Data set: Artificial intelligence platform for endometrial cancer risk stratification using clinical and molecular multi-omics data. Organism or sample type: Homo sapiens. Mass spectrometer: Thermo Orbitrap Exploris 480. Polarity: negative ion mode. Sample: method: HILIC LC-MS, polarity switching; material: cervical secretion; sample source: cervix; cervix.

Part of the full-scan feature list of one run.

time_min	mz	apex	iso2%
5.26	81.953	4.1e5	-
5.26	999.109	2.9e5	-
5.26	271.057	2.5e5	-
5.26	227.067	1.6e5	-
5.28	249.022	2.4e6	-
5.28	125.007	1.2e6	-
5.28	87.009	1.1e6	-
5.28	499.051	1.0e6	-
5.28	749.081	6.8e5	-
5.28	624.066	5.7e5	-
5.28	771.063	5.2e5	-
5.28	896.078	4.2e5	-
5.28	537.007	3.1e5	-
5.28	288.975	2.7e5	-
5.28	121.041	1.6e5	-
5.29	286.978	1.7e6	-
5.29	387.108	7.4e5	-
5.29	521.033	5.6e5	-
5.29	206.049	3.2e5	-
5.29	223.933	2.4e5	-
5.29	112.988	1.8e5	-
5.30	912.861	1.3e6	-
5.30	464.108	2.6e5	-
5.30	119.976	2.4e5	-
5.30	899.874	2.3e5	-
5.30	205.922	2.3e5	-
5.30	224.068	2.2e5	-
5.30	809.018	2.1e5	-
5.30	165.031	1.8e5	-
5.30	88.004	1.8e5	-
5.30	921.802	1.8e5	-
5.30	130.051	1.7e5	-
5.31	87.009	1.2e6	-
5.31	418.001	9.8e5	-
5.31	278.981	4.0e5	-
5.31	192.034	3.1e5	-
5.31	181.014	2.4e5	-
5.32	132.030	1.2e6	-
5.32	111.020	7.3e5	-
5.32	241.051	6.4e5	-
5.32	91.000	5.7e5	-
5.32	543.015	3.5e5	-
5.32	558.989	3.2e5	-
5.32	731.951	3.1e5	-
5.32	127.040	2.4e5	-
5.32	110.025	2.2e5	-
5.32	743.941	1.8e5	-
5.33	756.972	1.7e6	-
5.33	580.971	8.5e5	-
5.33	564.997	7.4e5	-
5.33	693.976	4.8e5	-
5.33	727.967	4.3e5	-
5.33	952.911	3.9e5	-
5.33	184.073	3.8e5	-
5.33	920.801	3.7e5	-
5.33	433.974	3.3e5	-
5.33	596.945	2.2e5	-
5.34	180.067	2.6e6	-
5.34	617.322	1.5e6	-
5.34	729.953	7.5e5	-
5.34	932.075	7.1e5	-
5.34	948.888	6.6e5	-
5.34	753.998	5.6e5	-
5.34	112.052	5.5e5	-
5.34	1062.912	5.0e5	-
5.34	711.994	3.2e5	-
5.34	171.103	3.2e5	-
5.34	1107.860	2.7e5	-
5.34	241.217	1.7e5	-
5.34	94.030	1.6e5	-
5.34	914.863	1.4e5	-
5.35	73.030	7.3e5	-
5.35	158.939	3.6e5	-
5.35	306.076	2.1e5	-
5.35	816.975	2.0e5	-
5.35	144.030	1.6e5	-
5.36	75.009	2.0e6	-
5.36	384.088	5.3e5	-
5.36	215.033	3.5e5	-
5.36	100.004	2.4e5	-
5.36	215.129	2.2e5	-
5.36	951.825	2.2e5	-
5.36	874.962	2.2e5	-
5.36	96.009	1.6e5	-
5.38	117.554	4.8e5	-
5.38	99.009	2.0e5	-
5.38	117.056	1.9e5	-
5.38	126.056	1.9e5	-
5.38	883.928	1.8e5	-
5.38	117.665	1.7e5	-
5.38	174.934	1.4e5	-
5.38	144.067	1.4e5	-
5.39	121.030	6.4e5	-
5.39	274.112	3.3e5	-
5.39	925.897	1.5e5	-
5.40	116.035	1.4e6	-
5.40	1092.887	3.0e5	-
5.40	302.996	2.9e5	-
5.40	141.067	2.4e5	-
5.40	324.978	1.6e5	-
5.41	99.020	2.5e5	-
5.41	917.853	2.1e5	-
5.41	115.921	2.1e5	-
5.41	308.187	2.0e5	-
5.41	199.170	1.9e5	-
5.41	883.814	1.8e5	-
5.41	125.007	1.7e5	-
5.41	157.123	1.5e5	-
5.42	255.087	1.8e6	-
5.42	95.095	6.9e5	-
5.42	1002.909	6.8e5	-
5.42	940.855	2.1e5	-
5.42	196.134	2.0e5	-
5.43	955.909	1.4e6	-
5.43	937.808	1.3e6	15
5.43	899.799	9.0e5	94
5.43	91.098	7.7e5	-
5.43	947.790	6.7e5	-
5.43	185.057	6.2e5	-
5.43	893.869	5.1e5	-
5.43	187.072	3.2e5	-
5.43	961.894	2.8e5	-
5.43	951.824	2.1e5	-
5.43	91.209	1.9e5	-
5.43	95.317	1.8e5	-
5.43	882.756	1.8e5	-
5.43	730.957	1.5e5	-
5.43	964.908	1.4e5	-
5.44	993.935	1.1e6	-
5.44	841.853	2.5e5	-
5.44	693.093	2.4e5	-
5.44	272.982	2.1e5	-
5.44	172.098	1.5e5	-
5.45	116.072	2.4e6	-
5.45	211.097	5.0e5	-
5.45	901.876	5.0e5	-
5.45	127.051	3.9e5	-
5.45	320.053	3.4e5	-
5.45	129.067	2.0e5	-
5.46	111.056	3.7e5	-
5.46	171.077	3.1e5	-
5.46	885.875	2.4e5	-
5.46	105.989	1.9e5	-
5.46	258.034	1.8e5	-
5.46	82.030	1.5e5	-
5.46	156.030	1.4e5	-
5.48	155.046	4.3e5	-
5.48	149.046	4.1e5	-
5.48	146.036	1.9e5	-
5.49	834.986	3.7e5	-
5.49	208.985	3.4e5	-
5.49	691.960	2.7e5	-
5.49	190.026	1.6e5	-
5.50	182.057	1.7e6	-
5.50	328.185	2.6e5	-
5.50	691.078	2.6e5	-
5.50	196.073	1.9e5	-
5.51	72.993	3.7e5	-
5.51	326.197	1.9e5	-
5.51	138.067	1.4e5	-
5.52	745.947	1.0e6	32
5.52	203.056	3.1e5	-
5.52	244.083	3.0e5	-
5.52	224.057	3.0e5	-
5.52	168.981	1.9e5	-
5.52	157.098	1.7e5	-
5.52	219.099	1.6e5	-
5.53	1018.923	1.4e6	13
5.53	242.043	6.5e5	-
5.53	929.887	5.5e5	-
5.53	772.968	3.5e5	-
5.53	891.856	3.1e5	-
5.53	96.960	2.9e5	-
5.53	260.045	2.3e5	-
5.53	245.078	1.7e5	-
5.54	154.966	7.6e5	-
5.54	229.083	2.5e5	-
5.54	215.067	1.8e5	-
5.54	310.174	1.6e5	-
5.54	142.051	1.5e5	-
5.55	893.911	3.4e5	-
5.55	934.935	1.7e5	-
5.56	325.089	4.9e5	-
5.56	850.842	2.7e5	-
5.56	931.882	2.5e5	-
5.57	201.113	5.3e5	-
5.57	957.912	2.6e5	-
5.59	101.024	2.5e6	-
5.59	159.078	2.0e5	-
5.59	165.005	1.4e5	-
5.60	101.024	2.2e6	-
5.60	75.009	2.1e6	-
5.60	167.021	1.6e6	-
5.60	73.030	5.9e5	-
5.61	159.041	4.7e5	-
5.61	633.317	4.0e5	-
5.62	179.056	1.5e6	-
5.62	537.084	3.1e5	-
5.63	515.103	1.6e6	8
5.63	942.871	3.8e5	-
